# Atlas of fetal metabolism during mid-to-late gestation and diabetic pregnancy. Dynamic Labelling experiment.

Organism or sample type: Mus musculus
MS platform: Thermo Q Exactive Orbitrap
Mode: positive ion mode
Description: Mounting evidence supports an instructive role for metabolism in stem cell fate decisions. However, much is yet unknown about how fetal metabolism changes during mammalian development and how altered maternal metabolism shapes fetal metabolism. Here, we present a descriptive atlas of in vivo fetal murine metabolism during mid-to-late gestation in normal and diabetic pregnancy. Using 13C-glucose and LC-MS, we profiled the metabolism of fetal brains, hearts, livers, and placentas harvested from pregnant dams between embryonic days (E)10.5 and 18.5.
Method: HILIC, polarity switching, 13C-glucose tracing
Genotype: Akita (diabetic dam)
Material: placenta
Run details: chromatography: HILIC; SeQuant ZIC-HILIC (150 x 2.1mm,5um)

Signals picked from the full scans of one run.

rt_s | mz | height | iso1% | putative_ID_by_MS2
49 | 118.0861 | 1.6e5 | - |
49 | 95.0858 | 9.7e4 | - | C7H11+
66 | 118.0861 | 1.7e5 | - |
93 | 385.2722 | 1.3e5 | - | C25H37O3+
96 | 234.0764 | 4.0e5 | 7 |
96 | 104.0708 | 1.0e5 | - | C4H10NO2+
96 | 299.2568 | 9.8e4 | - |
103 | 485.2879 | 5.9e5 | - |
103 | 663.4519 | 3.4e5 | 32 |
103 | 112.1141 | 9.4e4 | - |
106 | 282.2781 | 7.8e8 | 20 |
106 | 563.5490 | 1.4e8 | 40 |
106 | 280.2628 | 1.3e8 | 20 |
106 | 561.5335 | 3.1e7 | 38 |
106 | 284.2936 | 3.0e7 | 19 |
106 | 265.2518 | 2.2e7 | 20 | C18H33O+
106 | 263.2362 | 2.1e7 | 17 | C18H31O+
106 | 172.1327 | 8.2e6 | 9 | C9H18NO2+
106 | 247.2413 | 7.6e6 | 20 | C18H31+
106 | 109.1012 | 6.0e6 | 7 |
106 | 245.2257 | 5.5e6 | 18 |
106 | 170.1171 | 5.0e6 | 11 |
106 | 296.2572 | 4.5e6 | 25 |
106 | 153.0906 | 4.3e6 | 6 |
106 | 298.2729 | 4.2e6 | 20 |
106 | 782.5666 | 4.2e6 | 49 |
106 | 310.3091 | 3.9e6 | 20 |
106 | 155.1062 | 3.9e6 | 10 |
106 | 135.0801 | 3.6e6 | - |
106 | 142.1223 | 3.0e6 | 8 |
106 | 188.1275 | 2.5e6 | - |
106 | 198.1847 | 2.4e6 | 14 |
106 | 559.5180 | 2.2e6 | 47 |
106 | 118.0650 | 2.1e6 | - |
106 | 184.1691 | 2.0e6 | - |
106 | 611.5333 | 2.0e6 | - |
106 | 107.0856 | 2.0e6 | - |
106 | 125.0959 | 2.0e6 | - |
106 | 212.2003 | 1.9e6 | - |
106 | 806.5665 | 1.8e6 | 45 |
106 | 156.1379 | 1.8e6 | 12 |
106 | 170.1534 | 1.7e6 | 14 |
106 | 70.5688 | 1.6e6 | - |
106 | 591.5805 | 1.6e6 | 39 |
106 | 226.2159 | 1.5e6 | - |
106 | 352.2447 | 1.4e6 | - |
106 | 194.1147 | 1.3e6 | - |
106 | 240.2315 | 1.2e6 | - |
106 | 182.1535 | 1.2e6 | - |
106 | 149.1321 | 1.2e6 | - |
106 | 312.3246 | 1.1e6 | - |
106 | 135.1165 | 1.1e6 | - |
106 | 111.0805 | 1.1e6 | - |
106 | 808.5811 | 1.1e6 | 56 |
106 | 152.1065 | 1.1e6 | - |
106 | 114.0913 | 1.1e6 | - |
106 | 163.1476 | 9.8e5 | - |
106 | 121.1011 | 9.3e5 | - |
106 | 283.2978 | 8.5e5 | - |
106 | 105.0700 | 8.4e5 | - |
106 | 128.1067 | 8.0e5 | - |
106 | 123.1167 | 7.7e5 | - |
106 | 304.2599 | 7.3e5 | - |
106 | 147.1164 | 7.2e5 | - |
106 | 212.1639 | 7.1e5 | - |
106 | 210.1483 | 6.8e5 | - |
106 | 177.1633 | 6.6e5 | - |
106 | 93.0701 | 6.6e5 | - |
106 | 137.0957 | 6.6e5 | - |
106 | 71.0852 | 6.4e5 | - |
106 | 165.1634 | 6.3e5 | - |
106 | 780.5505 | 6.2e5 | 42 |
106 | 119.0854 | 6.0e5 | - |
106 | 165.1270 | 6.0e5 | - |
106 | 210.1847 | 5.9e5 | - |
106 | 224.2002 | 5.8e5 | - |
106 | 179.1789 | 5.7e5 | - |
106 | 593.5969 | 5.5e5 | - |
106 | 302.2439 | 5.5e5 | - |
106 | 193.1219 | 5.3e5 | - |
106 | 834.5973 | 5.2e5 | 53 |
106 | 151.1477 | 5.2e5 | - |
106 | 312.2514 | 5.2e5 | - |
106 | 137.1321 | 5.2e5 | - |
106 | 171.1010 | 5.0e5 | - |
106 | 139.1114 | 5.0e5 | - |
106 | 196.1691 | 4.6e5 | - |
106 | 95.0856 | 4.5e5 | - |
106 | 175.1478 | 4.4e5 | - |
106 | 72.0441 | 4.4e5 | - |
106 | 191.1789 | 4.4e5 | - |
106 | 133.1008 | 4.4e5 | - |
106 | 167.1426 | 3.8e5 | - |
106 | 117.0697 | 3.8e5 | - |
106 | 279.2310 | 3.8e5 | - |
106 | 97.1014 | 3.7e5 | - |
106 | 181.1582 | 3.7e5 | - |
106 | 161.1320 | 3.5e5 | - |
106 | 200.1640 | 3.3e5 | - |
106 | 209.1895 | 3.1e5 | - |
106 | 168.1378 | 3.0e5 | - |
106 | 154.1222 | 2.9e5 | - |
106 | 91.0545 | 2.7e5 | - |
106 | 192.1378 | 2.7e5 | - |
106 | 70.8197 | 2.7e5 | - |
106 | 830.5647 | 2.5e5 | - |
106 | 189.1633 | 2.5e5 | - |
106 | 97.1002 | 2.5e5 | - |
106 | 195.1738 | 2.5e5 | - |
106 | 766.5715 | 2.4e5 | - |
106 | 832.5800 | 2.3e5 | 61 |
106 | 70.0651 | 2.3e5 | - |
106 | 97.0650 | 2.3e5 | - |
106 | 72.0430 | 2.2e5 | - |
106 | 179.1426 | 2.1e5 | - |
106 | 81.0689 | 2.1e5 | - |
106 | 281.2463 | 2.1e5 | - |
106 | 730.5351 | 2.0e5 | - |
106 | 86.9510 | 1.7e5 | - |
106 | 151.1112 | 1.6e5 | - |
106 | 796.5822 | 1.5e5 | - |
106 | 86.0593 | 1.4e5 | - |
106 | 127.1115 | 1.3e5 | - |
106 | 96.0890 | 1.0e5 | - |
108 | 256.2627 | 4.6e7 | 17 |
108 | 537.5337 | 1.4e7 | 35 | C34H69N2O2+
108 | 278.2473 | 5.0e6 | 23 |
108 | 758.5667 | 2.8e6 | 48 | PC 34:2, C42H80NO8P [M+H]+
108 | 320.2547 | 1.9e6 | 18 |
108 | 387.1789 | 1.8e6 | - |
108 | 810.5977 | 1.8e6 | 58 | PC 38:4, C46H84NO8P [M+H]+
108 | 786.5977 | 1.7e6 | 34 |
108 | 535.5180 | 1.5e6 | 33 |
108 | 294.2413 | 1.5e6 | 15 |
108 | 760.5816 | 1.4e6 | 48 |
108 | 318.2393 | 1.1e6 | - |
108 | 701.5563 | 9.9e5 | 44 |
108 | 509.5029 | 9.2e5 | - |
108 | 297.2891 | 8.7e5 | - |
108 | 261.2208 | 8.3e5 | - |
108 | 734.5665 | 7.1e5 | 43 |
108 | 482.3224 | 6.2e5 | - |
108 | 511.5189 | 6.2e5 | - |
108 | 83.0848 | 6.0e5 | - |
108 | 254.2471 | 5.8e5 | - |
108 | 732.5512 | 5.8e5 | 64 |
108 | 438.2961 | 5.5e5 | - |
108 | 245.1854 | 4.3e5 | - |
108 | 756.5506 | 3.4e5 | 24 |
108 | 282.3300 | 3.3e5 | - |
108 | 526.2909 | 3.2e5 | - |
108 | 238.2160 | 3.1e5 | - |
108 | 205.1945 | 3.1e5 | - |
108 | 276.2314 | 3.0e5 | - |
108 | 226.1795 | 2.9e5 | - |
108 | 193.1583 | 2.9e5 | - |
108 | 325.3202 | 2.9e5 | - |
108 | 292.2255 | 2.5e5 | - |
108 | 195.1374 | 2.3e5 | - |
108 | 794.6016 | 2.0e5 | - |
108 | 277.2161 | 1.8e5 | - |
108 | 207.1738 | 1.7e5 | - |
108 | 706.5358 | 1.7e5 | - |
108 | 792.5863 | 1.4e5 | - |
111 | 228.2316 | 3.8e6 | 14 |
111 | 200.2004 | 2.7e6 | - |
111 | 703.5724 | 2.6e6 | 45 |
111 | 283.1167 | 9.5e5 | - |
111 | 288.2887 | 4.5e5 | - |
111 | 140.1066 | 1.3e5 | - |
114 | 524.3695 | 1.2e7 | 28 | LPC 18:0, C26H54NO7P [M+H]+
114 | 400.3409 | 5.2e6 | 27 | C23H46NO4+
114 | 544.3380 | 3.5e6 | 31 |
114 | 424.3407 | 2.5e6 | - |
114 | 522.3542 | 2.5e6 | 29 |
114 | 426.3564 | 2.3e6 | - |
114 | 448.3408 | 1.9e6 | - |
114 | 428.3723 | 1.6e6 | 30 |
114 | 546.3518 | 1.2e6 | 31 |
114 | 568.3381 | 1.1e6 | - |
114 | 198.1483 | 3.3e5 | - |
114 | 184.0729 | 2.2e5 | - |
114 | 804.5484 | 1.8e5 | - |
114 | 123.0803 | 1.7e5 | - |
117 | 496.3382 | 1.7e7 | 27 | LPC 16:0, C24H50NO7P [M+H]+
117 | 372.3096 | 3.1e6 | - |
117 | 520.3382 | 2.9e6 | 27 |
117 | 518.3202 | 1.6e6 | - |
117 | 398.3253 | 1.1e6 | - |
117 | 173.1168 | 8.3e5 | - |
117 | 217.1541 | 4.4e5 | - |
117 | 442.3513 | 4.0e5 | - |
117 | 480.3434 | 3.9e5 | - |
117 | 180.1015 | 3.4e5 | - |
117 | 104.1071 | 2.0e5 | - |
120 | 370.2939 | 1.2e6 | - |
120 | 344.2783 | 9.0e5 | - |
120 | 158.1172 | 7.2e5 | 8 |
120 | 120.0807 | 4.1e5 | - |
120 | 95.0858 | 2.8e5 | - |
